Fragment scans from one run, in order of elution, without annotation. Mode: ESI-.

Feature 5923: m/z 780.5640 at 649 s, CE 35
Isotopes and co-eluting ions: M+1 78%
**very strong, 50-100%** 90.9775 104.9160 145.0559 257.7658 340.9244 672.7382
**strong, 15-50%** 89.1246

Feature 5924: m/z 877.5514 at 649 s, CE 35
**very strong, 50-100%** 699.5577 741.6048 831.6540
**medium, 4-15%** 100.9330 609.5074
**weak, 0-4%** 115.9201 158.9746 501.4058 601.1730 605.6466 627.5171 633.6470 699.4836 699.5036 741.5248 741.6818 759.6150 815.6235

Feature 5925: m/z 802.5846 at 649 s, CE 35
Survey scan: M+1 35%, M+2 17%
**very strong, 50-100%** 138.9831 143.1227 148.9483 151.9541 159.0862 168.8262 206.8020 206.8123 214.1339 237.8231 320.8604 321.7966 342.1642 372.2419 449.3667 711.8241

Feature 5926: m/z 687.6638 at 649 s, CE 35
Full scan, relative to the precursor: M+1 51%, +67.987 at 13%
**very strong, 50-100%** 687.6628
**strong, 15-50%** 227.2001 255.2314
**medium, 4-15%** 129.0147 199.1696 314.0363 383.7978 641.4254

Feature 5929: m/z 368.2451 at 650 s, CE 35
**very strong, 50-100%** 224.0759 296.0973 324.0922
**strong, 15-50%** 62.0805 64.0763 157.0376 199.0435 235.7346 268.0658

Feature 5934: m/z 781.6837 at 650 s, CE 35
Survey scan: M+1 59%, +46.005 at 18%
**very strong, 50-100%** 781.6827
**weak, 0-4%** 98.1154 103.9749 107.0754 113.9701 117.0847 173.1228 193.8406 321.3584 359.8794 481.2857 559.1965 576.4344 669.8444

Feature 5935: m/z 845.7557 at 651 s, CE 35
**very strong, 50-100%** 281.2468 845.7476
**strong, 15-50%** 135.0943 157.9150 158.9741 338.9816 541.5369 628.5194 736.5245 757.7545 799.5224

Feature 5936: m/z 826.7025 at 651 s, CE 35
**very strong, 50-100%** 781.6830
**weak, 0-4%** 137.9060 161.1285 183.0097 428.6749 636.0187 768.6400 781.7695 791.7307

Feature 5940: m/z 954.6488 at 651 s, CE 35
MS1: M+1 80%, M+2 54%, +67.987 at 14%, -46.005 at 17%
**very strong, 50-100%** 909.6463
**strong, 15-50%** 777.5438 819.5815
**medium, 4-15%** 759.5187 908.6454
**weak, 0-4%** 101.0744 148.1570 173.0012 197.2390 441.4115 772.2495

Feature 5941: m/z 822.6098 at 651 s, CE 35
**very strong, 50-100%** 90.1181 102.9673 113.9021 122.1086 136.9127 145.8425 287.8527 315.8009 457.6579 471.4510

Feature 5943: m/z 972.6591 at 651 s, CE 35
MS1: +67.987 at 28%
**very strong, 50-100%** 794.5576
**strong, 15-50%** 776.5474 908.6405
**medium, 4-15%** 105.9608 111.9220 127.0452 211.0647 487.1441 566.6999 687.4858

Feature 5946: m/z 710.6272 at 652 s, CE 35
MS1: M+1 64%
**very strong, 50-100%** 174.9561 304.9138 486.2643 491.7123
**strong, 15-50%** 88.0621 389.2902 456.3462

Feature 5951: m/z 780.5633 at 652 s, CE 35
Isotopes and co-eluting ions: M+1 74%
**very strong, 50-100%** 109.9550 143.0518 188.9013 205.1661 251.9927 270.7689 315.2969 392.3851

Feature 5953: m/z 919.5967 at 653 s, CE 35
**very strong, 50-100%** 741.6041
**strong, 15-50%** 873.7000
**medium, 4-15%** 158.9743 609.5061
**weak, 0-4%** 97.0807 100.9328 115.9199 166.1459 252.2262 370.1360 464.0170 627.5180 777.8429

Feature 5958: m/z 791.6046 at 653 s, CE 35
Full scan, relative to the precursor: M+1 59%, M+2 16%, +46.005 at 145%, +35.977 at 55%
**very strong, 50-100%** 655.5490 745.5997
**strong, 15-50%** 627.5187 699.5612
**medium, 4-15%** 101.9120 105.8984 120.1271 121.9191 121.9312 134.0117 338.9174 428.0469 483.1406 572.4041 632.2861

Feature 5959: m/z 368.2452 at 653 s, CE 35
**very strong, 50-100%** 324.0913
**strong, 15-50%** 67.9902 199.0446 209.0954 224.0759 276.8744 351.7660 360.7525

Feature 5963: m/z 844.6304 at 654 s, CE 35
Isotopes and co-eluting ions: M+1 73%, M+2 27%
**very strong, 50-100%** 122.0790 234.0471 407.2672 469.1519 524.2700 636.6450 759.6158

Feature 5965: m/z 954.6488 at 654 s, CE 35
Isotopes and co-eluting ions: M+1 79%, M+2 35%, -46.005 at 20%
**very strong, 50-100%** 909.6456
**strong, 15-50%** 777.5424 819.5813
**medium, 4-15%** 802.5643 891.6279
**weak, 0-4%** 122.1137 122.1188 133.1360 222.0562 242.0296 278.1076 280.8265 282.0432 285.2733 593.9343 609.1261 706.3152

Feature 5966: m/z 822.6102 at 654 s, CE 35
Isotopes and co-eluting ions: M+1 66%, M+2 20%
**very strong, 50-100%** 106.0921 111.9803 119.9405 139.8206 172.1875 182.8377 183.8384 185.2374 200.0045 222.9990 390.3491 451.3889 751.4014
**strong, 15-50%** 88.8645

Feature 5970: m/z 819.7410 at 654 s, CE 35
**very strong, 50-100%** 122.1463 333.1572 441.1627 507.1053 641.5336 773.6337
**strong, 15-50%** 103.9524 104.9221 115.9942 136.0140 166.0681 263.2537 298.9493 323.9345 328.9869

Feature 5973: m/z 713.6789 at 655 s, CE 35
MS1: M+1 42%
**very strong, 50-100%** 713.6840
**strong, 15-50%** 253.2177
**medium, 4-15%** 95.0299 95.0958 122.1609 149.8280 214.0800 227.2007 256.2827 260.0930 610.3978

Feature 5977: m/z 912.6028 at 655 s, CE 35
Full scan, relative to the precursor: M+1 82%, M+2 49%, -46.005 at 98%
**very strong, 50-100%** 866.5967
**strong, 15-50%** 776.5490
**medium, 4-15%** 582.3208 759.5240
**weak, 0-4%** 97.8917 124.8493 137.9167 417.4129 688.2729 743.5302

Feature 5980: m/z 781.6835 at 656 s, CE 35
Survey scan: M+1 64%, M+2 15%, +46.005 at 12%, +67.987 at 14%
**very strong, 50-100%** 781.6830
**weak, 0-4%** 86.0728 86.9931 94.8856 94.8889 141.0612 209.1973 314.7048 418.3335

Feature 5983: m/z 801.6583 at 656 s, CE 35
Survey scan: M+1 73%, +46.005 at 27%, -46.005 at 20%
**very strong, 50-100%** 150.0229 170.8444 174.9805 282.1469 374.3431 393.2329 463.0204

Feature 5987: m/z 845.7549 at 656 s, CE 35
**very strong, 50-100%** 281.2461 296.8599 473.8488 799.5073 809.7383 845.7458
**strong, 15-50%** 97.0443 100.9008 112.9850 153.9779 161.8694 245.9811 355.3699

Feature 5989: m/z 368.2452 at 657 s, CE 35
**very strong, 50-100%** 224.0760 296.0958 324.0917
**strong, 15-50%** 80.0965 162.7977 164.0340 180.8267 198.7762 199.0446

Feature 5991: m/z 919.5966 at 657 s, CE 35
**very strong, 50-100%** 741.6044
**strong, 15-50%** 873.7009
**medium, 4-15%** 158.9745
**weak, 0-4%** 100.9329 106.0002 115.9198 191.0428 199.7654 226.8620 229.7774 264.1553 299.3105 386.2149 521.6019 559.0989 587.3766 609.5071 627.5173

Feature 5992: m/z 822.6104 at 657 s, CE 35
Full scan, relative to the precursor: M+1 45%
**very strong, 50-100%** 130.9664 136.8916 181.9199 331.1906 344.0171 641.2927 689.8857 711.8788

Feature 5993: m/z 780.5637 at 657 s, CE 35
**very strong, 50-100%** 104.9092 184.1473 197.0001 204.1516 304.9107 354.4108 450.8596 585.4626 743.1938
**strong, 15-50%** 86.0081 92.9583 96.9884 100.0998

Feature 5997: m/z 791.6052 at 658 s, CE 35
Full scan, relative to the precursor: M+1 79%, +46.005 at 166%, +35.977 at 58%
**very strong, 50-100%** 655.5494 745.5994
**strong, 15-50%** 627.5167
**medium, 4-15%** 99.0814 105.9219 115.1541 122.8422 137.8376 162.9013 206.2603 270.0204 274.8970 745.3967 782.2865
**weak, 0-4%** 107.0786

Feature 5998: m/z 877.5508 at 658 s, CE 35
**very strong, 50-100%** 699.5569 741.6038 831.6534
**medium, 4-15%** 609.5068 627.5178
**weak, 0-4%** 100.9326 115.9198 158.9739 300.3443 313.6592 480.0274 629.3095 661.2615 671.3610 741.5254 741.6819 759.6169 815.6272

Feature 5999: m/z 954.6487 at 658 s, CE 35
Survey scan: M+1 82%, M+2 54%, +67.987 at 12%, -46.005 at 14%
**very strong, 50-100%** 910.6448
**strong, 15-50%** 778.5434 820.5844
**medium, 4-15%** 144.0818 177.9370 219.1893 754.5817 892.6266
**weak, 0-4%** 97.9523 103.0578

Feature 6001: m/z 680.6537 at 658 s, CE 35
**very strong, 50-100%** 136.9826 251.0123 256.1591 270.3121 292.2026 338.0211 408.2100 553.4769

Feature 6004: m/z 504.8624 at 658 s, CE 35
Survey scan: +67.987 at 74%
**very strong, 50-100%** 164.9263 174.9553
**strong, 15-50%** 136.9316 232.1789 232.9135 242.9420 345.0577
**medium, 4-15%** 100.0909 216.7810 501.8606 502.1323

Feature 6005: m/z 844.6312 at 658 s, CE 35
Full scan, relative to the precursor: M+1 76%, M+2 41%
**very strong, 50-100%** 627.5182 808.7333
**strong, 15-50%** 104.8490 144.1197 153.1612 219.8866 221.0482 330.2091 366.7782

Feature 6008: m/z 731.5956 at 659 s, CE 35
**very strong, 50-100%** 461.3077 731.6010
**strong, 15-50%** 463.2903 553.3406 595.3874 685.4383
**medium, 4-15%** 111.9147 129.0215 257.8843 370.1892 412.3147 462.2872 487.4393 520.7773 527.5945 537.3073

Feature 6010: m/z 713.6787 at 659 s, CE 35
**very strong, 50-100%** 713.6849
**strong, 15-50%** 187.1110 225.1860 253.2175 388.2355
**medium, 4-15%** 92.8760

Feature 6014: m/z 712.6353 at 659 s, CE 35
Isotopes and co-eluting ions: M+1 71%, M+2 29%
**very strong, 50-100%** 304.9141
**strong, 15-50%** 174.9565 215.0567 228.8410 229.2641 391.6506 437.9582 538.1210

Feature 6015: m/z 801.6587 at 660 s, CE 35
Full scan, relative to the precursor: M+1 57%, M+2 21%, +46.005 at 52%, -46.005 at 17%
**very strong, 50-100%** 112.9847 210.7506 227.2011 256.0952 303.9023 650.5921
**strong, 15-50%** 88.0956

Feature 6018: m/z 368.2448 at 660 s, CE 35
**very strong, 50-100%** 224.0763 296.0966 324.0922
**strong, 15-50%** 150.8211 199.0441 224.8102 270.1755 273.1022 299.8206

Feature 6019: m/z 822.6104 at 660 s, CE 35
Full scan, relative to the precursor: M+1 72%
**very strong, 50-100%** 144.8665 162.8590 284.3525 338.2900 557.7820
**strong, 15-50%** 93.9229 100.1241

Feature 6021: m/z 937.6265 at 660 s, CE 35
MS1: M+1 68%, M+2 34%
**very strong, 50-100%** 892.6217
**medium, 4-15%** 105.9699 107.0559 161.9301 175.0277 224.8787 252.8021 337.8984 428.3282 432.6758 515.8950 617.9441 907.1271 919.3157

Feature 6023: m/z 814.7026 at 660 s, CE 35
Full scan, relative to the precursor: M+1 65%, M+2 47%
**very strong, 50-100%** 778.7267 814.7045
**strong, 15-50%** 396.2187
**medium, 4-15%** 89.0302 92.9955 94.9879 108.9525 136.8811 158.8237 394.2147 400.7439 435.2741 454.7631 538.4963 558.2247 574.8237 646.7152 716.7383

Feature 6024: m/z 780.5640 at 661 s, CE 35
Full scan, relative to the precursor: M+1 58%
**very strong, 50-100%** 95.8755 103.0960 103.8864 135.0411 190.0274 225.8959 233.2022
**strong, 15-50%** 89.0641

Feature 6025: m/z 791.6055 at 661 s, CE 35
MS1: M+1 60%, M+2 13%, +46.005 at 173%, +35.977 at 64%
**very strong, 50-100%** 655.5491 745.5995
**strong, 15-50%** 627.5185
**medium, 4-15%** 112.9847 130.9198 177.8554 185.0926 194.9353 198.0687 205.9936 211.9349 228.7887 231.1012 528.5195 534.8840 555.3553 629.0474 699.5581

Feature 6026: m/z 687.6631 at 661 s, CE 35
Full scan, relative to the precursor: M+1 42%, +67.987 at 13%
**very strong, 50-100%** 687.6639
**strong, 15-50%** 81.0328 242.0215 253.2160 373.0876 641.4244
**medium, 4-15%** 85.0218 299.9536

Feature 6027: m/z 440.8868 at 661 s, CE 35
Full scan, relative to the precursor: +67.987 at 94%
**very strong, 50-100%** 174.9551 304.9127
**strong, 15-50%** 146.9603
**medium, 4-15%** 66.0969 210.1642 277.1586

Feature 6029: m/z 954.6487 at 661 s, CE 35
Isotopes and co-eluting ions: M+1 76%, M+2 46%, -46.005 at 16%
**very strong, 50-100%** 909.6458
**strong, 15-50%** 777.5419 819.5809
**medium, 4-15%** 776.5474 891.6218
**weak, 0-4%** 97.0088 102.0822 108.9844 131.9317 134.0802 149.1319 150.8653 161.1674 209.0038 270.7848 338.1428 771.0104

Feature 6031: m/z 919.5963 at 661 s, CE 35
**very strong, 50-100%** 741.6042
**strong, 15-50%** 873.7003
**medium, 4-15%** 158.9741
**weak, 0-4%** 100.9328 115.9200 119.0485 122.0557 123.0784 126.8967 131.9675 186.8572 223.9871 338.3143 506.3263 609.5059 627.5169 741.5256 898.2660

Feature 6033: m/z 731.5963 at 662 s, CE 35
**very strong, 50-100%** 461.3078 731.6015
**strong, 15-50%** 595.3857 685.4390
**medium, 4-15%** 113.9446 333.6666 374.4023 462.2877 463.2888 552.3376 553.3395 648.7134

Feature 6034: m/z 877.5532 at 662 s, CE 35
**very strong, 50-100%** 699.5578 741.6049 831.6542
**weak, 0-4%** 100.9330 115.9200 158.9745 267.8274 518.7754 609.5081 627.5178 630.5765 741.6819 815.6223

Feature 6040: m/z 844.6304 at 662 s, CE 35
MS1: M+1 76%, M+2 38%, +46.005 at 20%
**very strong, 50-100%** 234.9241 337.9467 627.5153
**strong, 15-50%** 100.9330 122.1245 122.1305 126.9890 166.1426 207.9113 537.7678 728.9553

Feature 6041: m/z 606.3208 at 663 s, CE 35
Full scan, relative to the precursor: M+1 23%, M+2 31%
**very strong, 50-100%** 75.0403 158.9742 306.3095 451.8078 457.7217

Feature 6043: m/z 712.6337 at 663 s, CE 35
**very strong, 50-100%** 304.9144
**strong, 15-50%** 105.9800 120.8646 163.9313 202.9793 293.7783 473.7908 579.2166 601.9333 601.9907 643.2397

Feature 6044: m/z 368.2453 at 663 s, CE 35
**very strong, 50-100%** 324.0913
**strong, 15-50%** 68.8924 77.9410 138.9947 157.8163 224.0756 296.0964 316.2476 318.2026

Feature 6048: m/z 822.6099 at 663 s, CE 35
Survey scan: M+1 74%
**very strong, 50-100%** 117.1593 124.9260 128.1284 394.9796 438.9790 506.2392 602.6906
**strong, 15-50%** 90.0468 107.9541 112.8614

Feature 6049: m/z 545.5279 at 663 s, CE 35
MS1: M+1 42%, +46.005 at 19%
**very strong, 50-100%** 545.5286
**strong, 15-50%** 499.3076
**medium, 4-15%** 82.0026 103.8771 122.0767 123.1354 184.9818 321.8713 481.2985

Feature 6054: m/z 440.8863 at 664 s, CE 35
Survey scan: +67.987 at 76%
**very strong, 50-100%** 174.9550 304.9122
**strong, 15-50%** 146.9603
**medium, 4-15%** 79.8781 102.8921 176.1162 187.7965 200.2359 363.0302

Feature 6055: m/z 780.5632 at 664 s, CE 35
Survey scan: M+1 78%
**very strong, 50-100%** 122.0811 211.0282 222.7839 260.7899 469.6574 529.2789 557.1923 601.6575 648.6900 774.5565
**strong, 15-50%** 90.1240

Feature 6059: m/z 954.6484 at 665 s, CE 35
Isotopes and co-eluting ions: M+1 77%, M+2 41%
**very strong, 50-100%** 909.6454
**strong, 15-50%** 777.5422 819.5814
**medium, 4-15%** 759.5247 774.5395 802.5717 852.6309 891.6236
**weak, 0-4%** 122.0729 202.8870 235.9432 260.2327 444.9996 735.0190 763.7949 893.9730 947.3627 953.0829

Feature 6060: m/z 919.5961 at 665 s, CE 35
**very strong, 50-100%** 741.6038
**strong, 15-50%** 873.6996
**weak, 0-4%** 100.9328 115.9198 158.9746 298.2486 318.7438 437.3082 609.5060 627.5172 713.5864 741.5245 741.6807

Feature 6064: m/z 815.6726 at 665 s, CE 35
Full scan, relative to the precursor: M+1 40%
**very strong, 50-100%** 122.0674 126.0410 135.0634 148.1618 150.1701 151.9816 244.2403 281.8802 296.9636 341.8741 360.6944 384.9671 396.7439 397.2126 586.6213 629.6320 649.1950
**strong, 15-50%** 89.1129

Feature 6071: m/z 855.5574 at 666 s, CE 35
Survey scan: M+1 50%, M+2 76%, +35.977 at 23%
**very strong, 50-100%** 109.9785 116.1449 130.9093 140.1510 141.0748 152.8294 199.1545 260.0344 302.8834 817.5887
**strong, 15-50%** 90.1102 92.9545 93.8608

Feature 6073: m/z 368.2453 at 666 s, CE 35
**very strong, 50-100%** 224.0760 296.0981 324.0918
**strong, 15-50%** 68.9784 115.8830 152.9218 269.1654

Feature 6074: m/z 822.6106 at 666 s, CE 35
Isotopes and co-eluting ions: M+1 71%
**very strong, 50-100%** 98.0033 151.1593 193.8411 195.1544 202.9507 228.9854 231.0768 240.8459 554.7034 587.4745 615.6683 664.8931 774.9871
**strong, 15-50%** 98.0942

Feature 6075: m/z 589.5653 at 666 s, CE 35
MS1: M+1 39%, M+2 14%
**very strong, 50-100%** 112.9850 172.1582 173.2041 248.9598

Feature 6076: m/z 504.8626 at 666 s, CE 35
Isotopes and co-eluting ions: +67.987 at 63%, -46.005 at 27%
**very strong, 50-100%** 164.9264 174.9552
**strong, 15-50%** 232.9136 474.4549 477.4565
**medium, 4-15%** 110.1325 136.1625 136.9317 161.9855 330.6617 446.0052

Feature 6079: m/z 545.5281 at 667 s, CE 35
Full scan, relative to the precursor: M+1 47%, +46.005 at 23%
**very strong, 50-100%** 545.5285
**strong, 15-50%** 481.2965 499.3085
**medium, 4-15%** 81.9871 300.8958 388.8958 440.9517 473.0206

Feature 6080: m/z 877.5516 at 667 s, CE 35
**very strong, 50-100%** 699.5577 741.6047 831.6540
**medium, 4-15%** 627.5191
**weak, 0-4%** 100.9330 115.9200 122.0793 158.9747 256.7633 437.3988 447.5114 546.7941 609.5070 642.4201 683.5256 741.5266 741.5464 815.6196

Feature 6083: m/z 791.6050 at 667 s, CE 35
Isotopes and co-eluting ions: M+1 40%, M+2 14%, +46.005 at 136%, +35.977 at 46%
**very strong, 50-100%** 655.5496 745.5991
**strong, 15-50%** 627.5187
**medium, 4-15%** 108.8841 122.0876 204.8148 458.1572 556.7766 745.3947

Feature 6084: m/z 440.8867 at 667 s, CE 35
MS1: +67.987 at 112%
**very strong, 50-100%** 174.9551 304.9123
**strong, 15-50%** 146.9603
**medium, 4-15%** 119.8527 284.7352 306.1047

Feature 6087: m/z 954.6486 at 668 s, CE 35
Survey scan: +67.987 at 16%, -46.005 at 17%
**very strong, 50-100%** 909.6458
**strong, 15-50%** 777.5434 819.5822
**medium, 4-15%** 776.5472
**weak, 0-4%** 100.9375 101.0744 106.9815 106.9882 108.9204 112.0514 124.0906 144.1187 223.1612 302.2491 522.7854 697.5637

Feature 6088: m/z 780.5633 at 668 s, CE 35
**very strong, 50-100%** 107.9668 122.1103 125.9098 232.1554 332.3734 380.0735 455.7200 513.9678 778.3677
**strong, 15-50%** 94.8624

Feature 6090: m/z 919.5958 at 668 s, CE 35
**very strong, 50-100%** 741.6046
**strong, 15-50%** 873.6999
**weak, 0-4%** 100.9328 115.9199 158.9746 173.9448 333.8273 355.4186 458.4856 465.4791 487.1894 609.5077 627.5187 630.3479 726.6383 741.6820 759.6132 873.7966

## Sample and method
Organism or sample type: Homo sapiens
Mass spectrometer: Obitrap ID-X Tribrid
Method: HILIC, negative ESI, metabolomics
Decomposition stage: Skeletonised
Material: tibial bone
Clinical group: deceased body donor
Time: 219 days post-mortem
Project: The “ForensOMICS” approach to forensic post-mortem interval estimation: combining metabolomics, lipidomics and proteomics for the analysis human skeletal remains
